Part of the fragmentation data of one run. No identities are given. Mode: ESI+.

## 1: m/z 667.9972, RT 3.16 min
164.9287 6
171.1121 7
263.0988 8
351.9489 6
442.7720 6
477.9647 7
504.1457 6
514.2637 8
539.9991 16
558.7948 6
602.0378 15
622.0231 100
623.0253 15
666.3376 7

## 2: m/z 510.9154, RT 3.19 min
102.0563 59
110.0705 60
112.0880 40
136.0747 100
175.1177 30
201.0860 30
209.1006 75
243.1357 27
266.1226 87
280.1430 27
304.1686 33
337.1980 43
488.2770 51
493.2369 36

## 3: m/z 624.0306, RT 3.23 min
331.9531 2
351.9599 1
393.9696 3
413.9757 2
415.9729 2
455.9855 2
475.9916 3
477.9871 4
478.9840 1
540.0053 11
541.0076 1
558.0148 3
622.0282 100
624.0304 3

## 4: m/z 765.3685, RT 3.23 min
110.0716 31
175.1160 32
181.1105 15
209.1019 25
266.1309 14
280.1304 22
337.1976 35
338.2014 18
365.1928 64
436.2309 23
651.7987 42
739.9509 15
756.3877 15
765.3681 100

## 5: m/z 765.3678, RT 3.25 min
110.0702 25
157.0998 12
209.1008 13
337.1980 33
365.1888 29
436.2280 31
489.2795 11
540.0069 11
651.8024 20
652.2999 13
677.9600 14
716.3342 16
745.3647 12
765.3655 100

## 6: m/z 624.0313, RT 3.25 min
331.9541 1
351.9596 1
393.9702 3
413.9761 2
415.9711 2
455.9857 2
457.9836 1
475.9919 3
477.9869 5
540.0042 11
541.0059 2
558.0140 4
622.0282 100
624.0320 2

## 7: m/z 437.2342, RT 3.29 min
102.0509 7
129.1027 7
136.0773 13
198.0409 10
199.1020 7
201.1281 7
202.0521 7
253.1613 7
265.1429 8
277.8758 9
347.9281 8
365.1722 7
371.8964 7
437.2324 100

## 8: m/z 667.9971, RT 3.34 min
110.0698 11
129.1051 14
136.0641 16
173.1278 22
424.1685 10
434.7099 11
463.9670 10
540.0085 13
596.7491 10
598.7002 10
602.0157 10
622.0262 100
623.0339 18
643.6926 10

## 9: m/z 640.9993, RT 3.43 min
129.1041 26
272.1921 17
436.6956 19
457.9977 19
517.9904 17
562.0117 20
582.0236 23
592.4494 17
602.0139 100
603.0143 20
603.0488 17
617.9612 18
622.0145 21
628.3245 22

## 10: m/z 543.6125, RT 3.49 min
104.0525 26
127.0501 27
129.1026 41
185.0902 28
201.1217 20
213.0854 100
226.1548 68
256.1319 19
284.1221 38
285.1266 24
286.1369 26
355.1590 24
383.1938 21
471.3236 38

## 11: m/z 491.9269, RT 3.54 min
129.1001 98
147.1140 23
157.0626 26
169.0989 21
186.1199 28
187.1122 26
203.0633 23
244.1633 100
283.1419 33
290.0953 25
361.1664 25
370.1665 29
389.1615 26
414.2347 41

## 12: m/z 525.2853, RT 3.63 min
110.0686 10
129.1027 9
165.0514 6
167.1212 6
181.1031 6
212.9567 6
227.1090 6
243.1047 7
244.1631 15
346.6781 6
379.1700 6
438.8996 6
447.7400 6
525.2854 100

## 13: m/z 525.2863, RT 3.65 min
113.0844 5
120.0748 5
129.1007 16
129.8363 5
135.9828 6
147.1177 11
175.1237 6
189.0895 7
215.1405 8
244.1644 15
371.8924 5
371.9845 6
467.2349 6
525.2842 100

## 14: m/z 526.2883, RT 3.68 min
120.0796 54
129.1014 59
130.1035 47
175.0710 100
214.1433 44
217.0773 77
245.1704 48
290.1020 61
357.2499 52
360.8531 47
457.2524 65
506.8034 47
508.7812 45
526.2863 64

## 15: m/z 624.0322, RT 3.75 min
331.9525 2
351.9575 1
393.9682 2
413.9763 2
415.9733 2
455.9858 2
475.9911 3
477.9891 4
540.0060 13
541.0059 2
558.0167 5
622.0288 100
624.0339 3

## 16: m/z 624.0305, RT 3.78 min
129.1020 2
331.9537 2
351.9617 1
393.9698 3
413.9774 2
415.9709 2
455.9875 3
475.9930 3
477.9888 4
540.0056 13
541.0073 1
558.0150 5
622.0288 100
624.0331 3

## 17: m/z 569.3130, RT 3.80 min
129.1015 13
148.0597 7
152.0554 7
175.1158 8
185.1206 6
266.1129 6
276.9610 6
308.1412 6
372.2037 6
417.2008 6
461.0568 6
479.4757 7
489.0056 7
569.3139 100

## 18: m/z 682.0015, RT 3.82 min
110.0726 27
129.1026 35
130.0633 23
136.0736 22
159.0917 100
170.0587 25
175.1192 26
181.1078 20
185.1298 20
195.1138 19
522.3181 19
569.2878 21
622.0266 82
623.0278 21

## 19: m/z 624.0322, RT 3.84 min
129.1018 2
289.9441 1
351.9603 1
393.9706 3
413.9769 1
415.9704 1
455.9863 2
475.9922 3
477.9884 5
540.0042 11
541.0066 1
558.0136 4
622.0280 100
624.0311 3

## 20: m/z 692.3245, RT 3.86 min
129.1021 69
245.0721 27
296.1230 23
358.1223 22
455.9758 22
477.9846 29
540.0037 100
540.9989 19
572.2740 21
582.0160 23
602.0173 68
622.0211 38
649.9879 19
650.9829 21

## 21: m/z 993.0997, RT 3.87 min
111.0891 25
129.1015 100
213.0846 28
214.0823 20
217.0822 31
226.1229 53
227.0994 20
244.1257 28
309.1519 22
716.2908 20
787.3582 25
869.7945 20
907.7862 20
929.2492 20

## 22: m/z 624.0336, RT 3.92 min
129.1015 1
331.9521 2
351.9601 1
393.9698 2
413.9760 2
415.9731 2
455.9864 2
475.9916 3
477.9888 4
540.0051 11
541.0087 2
558.0150 4
622.0289 100
624.0342 3

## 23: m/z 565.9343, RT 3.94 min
100.8582 16
102.0535 21
129.1022 100
130.0827 23
215.1298 19
226.1144 32
240.1361 34
262.1386 35
344.1294 20
390.2128 19
405.2077 17
470.2273 17
537.2982 20
559.9199 16

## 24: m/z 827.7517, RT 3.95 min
102.0527 13
129.1018 100
183.1479 21
187.0693 10
187.1457 13
213.0847 16
217.0801 19
226.1186 32
231.0967 10
240.1331 18
244.1275 31
258.1099 11
415.1660 10
544.2090 12

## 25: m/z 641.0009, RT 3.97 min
259.1432 38
370.8417 32
393.1510 40
413.4206 39
461.6593 34
477.1644 32
484.2200 34
509.4325 31
517.9927 42
578.0682 34
582.0231 42
602.0193 100
629.2178 31
631.0262 32

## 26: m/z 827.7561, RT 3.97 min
129.1012 100
183.1493 14
187.0715 13
213.0865 18
217.0816 30
226.1190 26
240.1316 23
244.1287 21
258.1095 19
325.1860 12
344.1265 12
355.1648 12
424.2145 14
543.2678 15

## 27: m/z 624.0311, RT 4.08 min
289.9424 1
331.9540 2
393.9700 3
413.9763 1
415.9712 2
455.9869 3
475.9937 2
477.9874 5
540.0045 12
541.0085 1
558.0138 4
622.0283 100
624.0309 2

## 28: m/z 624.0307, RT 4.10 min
331.9541 2
351.9585 1
393.9704 3
413.9738 2
415.9716 2
455.9862 3
475.9924 3
477.9875 5
540.0052 11
541.0064 2
558.0146 4
622.0286 100
624.0289 3

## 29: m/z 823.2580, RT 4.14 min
129.1009 100
130.1025 27
226.1180 25
339.1622 25
438.2417 20
530.1934 20
531.1716 24
587.3064 22
592.3109 27
620.2873 26
664.0022 26
670.3736 21
714.3737 20
791.1733 24

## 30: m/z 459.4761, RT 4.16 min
110.0707 100
120.0798 70
130.0849 49
136.0758 98
147.1081 38
166.0590 40
192.0997 29
195.0892 46
235.1187 48
237.1225 90
238.1260 30
257.1405 38
369.1750 40
382.1518 38

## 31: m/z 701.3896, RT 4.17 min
129.1008 18
185.0961 13
185.1286 13
195.1153 17
230.1559 13
259.0940 14
314.1308 16
357.1667 13
480.3128 14
502.2394 13
523.9264 14
622.0264 14
643.9973 23
701.3849 100

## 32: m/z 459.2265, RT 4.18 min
101.0692 20
110.0710 100
120.0798 46
136.0753 97
162.1036 21
166.0607 29
174.0917 22
207.1221 18
235.1166 40
237.1243 87
257.1378 27
285.1353 19
382.1495 19
400.1581 20

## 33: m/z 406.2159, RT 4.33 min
110.0698 16
172.9891 15
221.8804 14
230.1228 15
240.1042 15
277.1034 14
310.6862 15
313.0621 14
328.1310 15
337.2087 18
339.2099 20
341.1642 18
341.2319 18
406.2142 100

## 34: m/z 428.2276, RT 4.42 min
129.1095 13
139.1082 13
141.0940 11
155.1137 12
155.9750 11
159.0749 11
160.0728 13
164.9875 11
176.8901 11
261.9412 11
292.3381 12
403.7139 11
425.7209 16
428.2280 100

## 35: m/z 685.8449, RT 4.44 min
189.1252 14
201.1212 13
342.0691 11
383.8972 13
415.1260 12
456.7506 16
509.0733 11
520.2703 11
532.7924 11
545.1885 12
586.3134 11
598.2231 11
622.0250 100
623.0319 20

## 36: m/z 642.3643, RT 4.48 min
129.1017 52
198.1228 27
215.1397 29
225.1337 25
227.1141 46
355.0734 25
374.0373 31
410.0849 28
425.2122 31
437.2448 39
512.2410 25
529.2698 25
602.0181 100
603.0261 28

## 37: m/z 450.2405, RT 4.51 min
110.0698 15
120.0827 24
129.0991 14
155.0790 18
197.1317 15
201.1213 18
214.1958 14
262.1233 14
341.2287 23
382.7049 15
428.2156 16
447.2288 20
447.7414 39
450.2391 100

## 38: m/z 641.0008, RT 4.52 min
173.1285 35
195.1110 22
201.1277 25
226.1175 23
229.1185 31
321.1494 22
325.1858 26
361.7044 30
412.2093 24
455.9801 25
538.0101 25
594.3287 22
602.0258 100
607.8510 29

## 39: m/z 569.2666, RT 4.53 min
110.0712 49
120.0809 23
136.0739 37
183.1109 14
192.1028 21
195.0879 16
207.1206 13
235.1197 38
237.1225 100
238.1260 20
257.1380 20
265.1179 18
400.1614 15
489.7123 15

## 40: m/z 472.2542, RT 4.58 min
111.0366 8
171.0105 7
177.1138 8
218.1019 10
249.9511 7
254.9409 7
321.1386 8
328.2210 7
349.9467 7
381.1451 8
415.4706 7
469.2544 9
469.7566 7
472.2556 100

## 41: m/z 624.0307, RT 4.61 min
331.9513 2
351.9604 1
393.9711 4
413.9766 2
415.9724 2
455.9856 3
475.9939 3
477.9883 5
540.0046 12
541.0045 2
558.0153 5
622.0283 100
624.0302 3

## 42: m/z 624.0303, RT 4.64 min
125.9904 1
331.9527 1
351.9597 1
393.9704 3
413.9760 2
415.9720 2
455.9865 2
475.9922 3
477.9885 5
540.0049 12
541.0070 2
558.0144 4
622.0284 100
624.0313 3

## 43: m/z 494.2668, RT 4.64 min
120.0835 5
129.1013 6
133.0881 7
144.0764 10
211.1223 5
211.9907 4
239.9438 5
240.1195 5
291.1075 4
420.1857 5
491.2691 7
491.7649 10
492.2679 6
494.2663 100

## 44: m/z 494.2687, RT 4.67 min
110.0767 9
129.1062 9
201.1195 12
213.0802 9
271.1294 7
279.1744 9
346.9079 8
367.7361 8
386.9133 7
404.8782 8
491.2586 8
491.2876 9
491.7553 12
494.2677 100

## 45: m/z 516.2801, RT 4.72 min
111.0387 3
130.1224 4
133.0858 4
142.0624 4
192.1176 4
201.8740 3
250.1212 4
322.1361 3
453.1256 4
459.2509 4
491.2836 4
511.2491 4
513.7839 6
516.2805 100

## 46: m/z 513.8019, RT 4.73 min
120.0827 83
129.1091 100
160.0957 70
169.1160 65
214.8605 67
215.1056 65
218.0962 70
306.1549 68
313.1447 72
321.1360 67
322.3776 86
336.1796 71
382.8569 65
398.2145 67

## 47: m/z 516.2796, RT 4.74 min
144.0770 5
166.0938 5
201.1113 7
216.1344 6
364.0096 7
386.8628 5
395.8314 6
410.8271 6
411.8081 7
433.1904 7
494.2127 5
508.7009 5
513.2762 9
516.2811 100

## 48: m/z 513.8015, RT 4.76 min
128.0534 69
150.9433 67
157.1056 100
178.0621 75
210.1058 71
260.1599 70
280.1898 69
302.0164 67
314.1760 73
323.6689 72
382.4361 80
388.6852 66
422.7273 70
479.2277 71

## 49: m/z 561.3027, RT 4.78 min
110.0732 21
146.0606 27
159.0931 19
166.0638 40
188.0706 100
202.0551 13
205.0995 18
209.1369 19
219.1350 18
237.1312 44
251.1478 19
257.1321 20
265.1179 16
350.2169 14

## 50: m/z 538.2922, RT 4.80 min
129.1001 8
158.0984 9
166.0868 7
173.1254 8
199.1054 10
203.1172 7
206.0996 17
230.1472 9
233.1670 8
248.1561 15
251.1195 30
252.1221 11
535.7942 9
538.2953 100

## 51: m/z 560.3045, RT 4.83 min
110.0688 8
120.0521 7
133.0841 7
166.0567 6
177.1131 7
188.0702 16
205.0979 6
237.1278 7
381.2112 6
451.2564 7
557.2983 13
557.7834 6
558.3244 6
560.3029 100

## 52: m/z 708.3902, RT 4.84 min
120.0795 37
129.1009 47
159.1103 21
187.1079 22
198.1172 26
216.1340 48
233.1637 100
240.1359 27
261.1600 72
262.1552 28
288.1510 33
317.1811 26
410.2020 30
498.2702 26

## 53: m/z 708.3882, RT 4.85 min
120.0809 62
129.0995 68
141.1002 17
233.1646 100
234.1648 17
261.1586 74
262.1575 22
270.1469 26
332.1942 27
353.2216 17
397.2159 23
410.2041 18
498.2546 25
602.0209 17

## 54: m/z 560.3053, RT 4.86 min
144.0788 9
146.0575 6
159.0919 10
188.0737 7
189.0715 7
201.1220 8
205.0989 7
237.1355 10
258.1364 5
318.1710 6
350.2240 6
433.0143 5
557.8055 8
560.3022 100

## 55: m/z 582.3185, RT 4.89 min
122.0612 4
129.1008 6
177.1080 4
213.0833 4
221.1279 4
364.3131 4
427.1684 3
497.1544 4
558.0084 6
558.1599 4
579.3077 5
579.8215 4
580.3224 5
582.3207 100

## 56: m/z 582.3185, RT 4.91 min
177.1106 6
182.1136 5
188.1029 7
201.0688 5
213.0884 6
216.1460 6
229.1486 5
341.2377 5
354.1452 6
439.1154 5
574.7094 5
579.3082 5
579.8143 7
582.3188 100

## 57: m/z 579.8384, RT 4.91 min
133.0849 100
166.0882 75
177.1069 67
177.1258 81
220.1229 63
227.1586 65
230.1228 59
343.2074 65
344.1963 62
355.1710 59
399.4505 60
437.2199 61
446.9235 63
522.2469 79

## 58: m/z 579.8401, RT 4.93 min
110.0707 37
124.0870 37
129.1004 55
133.0862 100
146.0926 33
155.0854 33
177.1108 58
259.9962 35
279.0250 34
311.2162 34
312.1613 34
375.2122 41
519.7712 42
560.6597 41

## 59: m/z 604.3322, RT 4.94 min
129.1015 6
133.0861 8
136.0744 7
177.1121 9
213.0875 7
237.1247 7
293.0941 5
397.2024 5
597.2939 8
601.3122 9
601.8267 6
602.3124 5
602.3431 5
604.3325 100

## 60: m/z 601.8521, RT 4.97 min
102.0530 37
129.1046 41
133.0853 48
143.1225 36
144.0761 100
173.1255 37
177.1144 45
188.1003 74
240.1126 40
250.1338 40
267.1431 42
438.7736 37
445.2213 39
524.2729 40

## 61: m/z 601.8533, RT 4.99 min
110.0716 37
120.0820 39
129.0982 29
133.0856 100
166.0886 27
177.1102 38
187.1121 44
188.1128 26
210.1292 26
240.1782 25
323.2107 26
355.2221 25
403.0545 27
473.4246 26

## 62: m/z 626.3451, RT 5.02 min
269.9298 4
331.9530 4
333.9525 4
457.9935 4
477.9873 5
478.9888 9
539.9998 9
541.0040 13
542.0044 4
559.0201 5
622.0238 8
623.0287 100
624.0325 47
626.3431 56

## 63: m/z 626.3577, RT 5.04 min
124.0772 4
146.0910 3
201.1238 5
393.9745 4
477.9907 4
478.9893 5
479.9914 4
541.0080 12
542.0175 3
559.0268 4
560.0068 5
622.0098 6
623.0312 100
624.0325 33

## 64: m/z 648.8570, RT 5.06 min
120.0801 15
129.1037 11
133.0866 13
144.0729 15
188.1071 9
210.1125 10
238.1283 11
277.1663 10
379.0073 9
511.2533 9
530.8093 9
550.2560 12
645.8449 11
648.8585 100

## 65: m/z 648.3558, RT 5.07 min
102.0518 5
133.0864 14
144.0779 9
166.0942 7
216.1313 7
268.1621 6
279.9266 6
320.1623 7
328.2031 6
528.2173 6
540.5377 6
645.3497 10
645.8481 12
648.3580 100

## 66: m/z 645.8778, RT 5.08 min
110.0684 20
137.0618 20
144.0751 24
177.1082 34
213.0815 29
226.1548 28
349.1803 25
450.7731 23
474.2303 21
511.2838 30
533.2608 20
587.2824 20
622.0309 23
644.0082 100

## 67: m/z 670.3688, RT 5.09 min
120.0801 7
129.1020 18
133.0864 5
144.0759 6
200.0983 7
215.1410 7
347.0972 5
425.2404 6
602.3438 6
622.0284 12
623.0389 7
624.0377 8
653.6074 5
670.3680 100

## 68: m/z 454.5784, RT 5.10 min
146.0541 72
161.0652 76
162.0456 76
221.1399 100
230.1229 72
233.0677 92
239.8915 72
258.9447 76
268.0808 75
284.9235 82
315.1504 80
359.1919 73
437.9048 78
452.9052 74

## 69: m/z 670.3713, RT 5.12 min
144.0782 14
177.1115 9
232.1046 12
240.1350 10
240.9839 10
282.0617 10
343.2222 11
410.2271 17
540.0085 13
602.0201 9
622.0259 26
623.0276 14
667.8758 12
670.3655 100

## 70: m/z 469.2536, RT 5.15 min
86.1195 21
133.0869 35
153.0485 22
183.0779 33
189.0415 35
233.0705 31
233.1146 23
252.0891 23
277.0971 33
313.2066 34
330.8079 20
384.6851 22
467.2441 54
469.2563 100

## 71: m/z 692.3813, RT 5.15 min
110.0718 9
144.0732 13
225.0996 8
241.0797 8
313.1608 8
313.1854 9
539.9974 20
602.0133 14
639.9582 9
649.9944 9
650.9886 10
652.9866 10
668.0048 8
692.3849 100

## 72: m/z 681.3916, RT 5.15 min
120.0795 22
129.1029 35
133.0845 28
144.0738 19
188.1020 23
197.1257 22
201.1225 16
242.1462 19
259.1144 20
265.1764 16
279.1513 16
519.8075 14
622.0239 100
623.0297 28

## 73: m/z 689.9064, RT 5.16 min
120.0914 33
133.0870 100
144.0785 35
166.0878 43
177.1139 35
228.1306 37
231.0960 43
371.2098 33
519.9952 55
540.0051 92
541.0065 54
602.0191 95
622.0276 37
649.9781 44

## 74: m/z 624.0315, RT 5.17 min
331.9535 2
351.9577 1
393.9717 3
413.9768 2
415.9712 1
455.9857 2
475.9933 3
477.9882 5
540.0050 13
541.0069 2
558.0158 5
622.0283 100
624.0327 3

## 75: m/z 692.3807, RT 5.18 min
129.1024 16
221.1399 13
227.1077 17
283.1744 13
455.9786 15
477.9888 15
519.9984 13
540.0019 30
582.0062 23
602.0176 34
622.0330 27
640.9894 14
668.9923 12
692.3784 100

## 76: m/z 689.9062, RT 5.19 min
111.0738 33
129.1033 44
133.0862 46
177.1122 35
213.0845 29
361.7311 32
477.9886 29
485.7675 32
519.1499 30
539.9984 90
602.0239 100
622.0287 61
649.9910 45
658.9761 38

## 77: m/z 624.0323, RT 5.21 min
331.9524 2
393.9698 2
413.9759 2
415.9721 2
455.9867 2
475.9911 2
477.9876 4
540.0055 10
541.0103 2
558.0136 4
622.0286 100
624.0311 2

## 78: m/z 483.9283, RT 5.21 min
120.0833 66
133.0826 46
177.1011 55
178.1073 40
209.0658 52
225.0758 63
251.0727 41
277.0972 53
359.1731 40
421.6926 42
481.2635 49
481.9213 100
482.2580 81
483.9321 91

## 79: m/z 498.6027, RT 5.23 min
111.0408 21
117.0940 20
133.0844 17
139.0378 26
144.0748 35
177.1119 19
221.1448 22
233.0684 18
299.0905 16
397.1628 20
453.2001 23
496.6026 45
496.9330 31
498.6058 100

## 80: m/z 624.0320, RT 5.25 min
289.9429 1
331.9552 2
351.9588 2
393.9683 3
413.9760 2
415.9724 2
455.9865 3
475.9930 3
477.9877 5
540.0046 15
541.0073 2
558.0148 5
622.0282 100
624.0322 3

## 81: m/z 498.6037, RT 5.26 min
133.0877 27
144.0732 32
151.0606 26
166.0894 57
173.0931 27
177.1121 55
196.0843 33
221.1478 34
233.0707 37
323.4002 26
375.1993 31
496.5878 53
496.9338 68
498.6042 100

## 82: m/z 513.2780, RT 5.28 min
122.0645 21
133.0845 19
173.0560 14
177.1133 17
196.0881 17
221.1430 17
240.1011 14
251.0783 25
268.1720 15
391.1570 16
502.7572 15
511.2697 46
511.6091 60
513.2801 100

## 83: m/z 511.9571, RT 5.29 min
131.0617 27
133.0867 100
144.0793 36
166.0849 31
177.1123 34
188.0985 31
233.0718 29
315.6628 21
355.0998 21
397.1469 21
437.2200 25
496.5944 23
497.2693 22
511.9518 30

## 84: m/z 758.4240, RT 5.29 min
129.1019 28
133.0835 32
166.0942 37
211.1411 24
215.1348 21
221.1358 22
249.1181 21
284.1624 25
453.0833 20
509.9899 22
726.0567 22
755.4022 24
755.9075 23
758.4268 100

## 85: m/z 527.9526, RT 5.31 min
129.1025 22
133.0869 25
144.0746 19
145.0165 12
152.0604 17
166.0870 17
177.1094 25
183.0576 12
233.0716 12
468.2469 12
511.2791 25
525.9515 36
526.2837 64
527.9521 100

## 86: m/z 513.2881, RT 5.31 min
102.0666 40
122.0712 20
129.1041 21
133.0854 100
144.0775 44
146.0958 28
177.1124 63
219.1202 24
221.1342 30
233.0663 39
349.1873 19
393.2093 26
511.2686 23
511.6072 77

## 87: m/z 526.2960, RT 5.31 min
98.0085 26
133.0834 51
144.0768 100
188.0992 39
189.0404 29
196.0843 42
232.1285 34
233.0789 24
295.8673 23
321.1209 24
325.1350 24
328.1672 24
479.2386 28
511.2721 24

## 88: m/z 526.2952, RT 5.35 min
124.0791 43
133.0847 100
144.0752 27
146.0974 41
155.1003 39
166.0883 36
177.1115 48
178.1138 32
188.1003 42
221.1368 28
243.1266 33
277.0850 33
283.1790 29
349.1816 28

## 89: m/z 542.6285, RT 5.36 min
133.0842 25
144.0773 20
166.0871 20
173.1261 13
183.0562 16
240.1073 14
287.1449 13
359.1805 15
391.1845 17
426.2699 16
526.2729 14
540.6257 43
540.9551 39
542.6285 100

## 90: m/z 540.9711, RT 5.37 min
123.0450 31
124.0819 48
131.0730 37
133.0868 100
144.0747 58
160.0459 56
165.0821 45
166.0883 68
174.0713 29
177.1105 85
188.1017 59
277.0902 33
393.2067 33
481.2530 30

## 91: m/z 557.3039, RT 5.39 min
138.0273 11
144.0756 25
160.0446 18
166.0880 11
177.1122 20
233.0714 12
251.0780 10
289.0739 8
401.1828 9
540.2556 8
541.2924 9
555.2951 27
555.6343 60
557.3065 100

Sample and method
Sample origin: Homo sapiens
Mass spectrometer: maXis
Study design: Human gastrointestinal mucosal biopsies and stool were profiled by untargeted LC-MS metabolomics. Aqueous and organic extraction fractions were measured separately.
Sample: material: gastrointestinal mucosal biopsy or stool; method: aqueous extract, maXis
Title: Human dataset
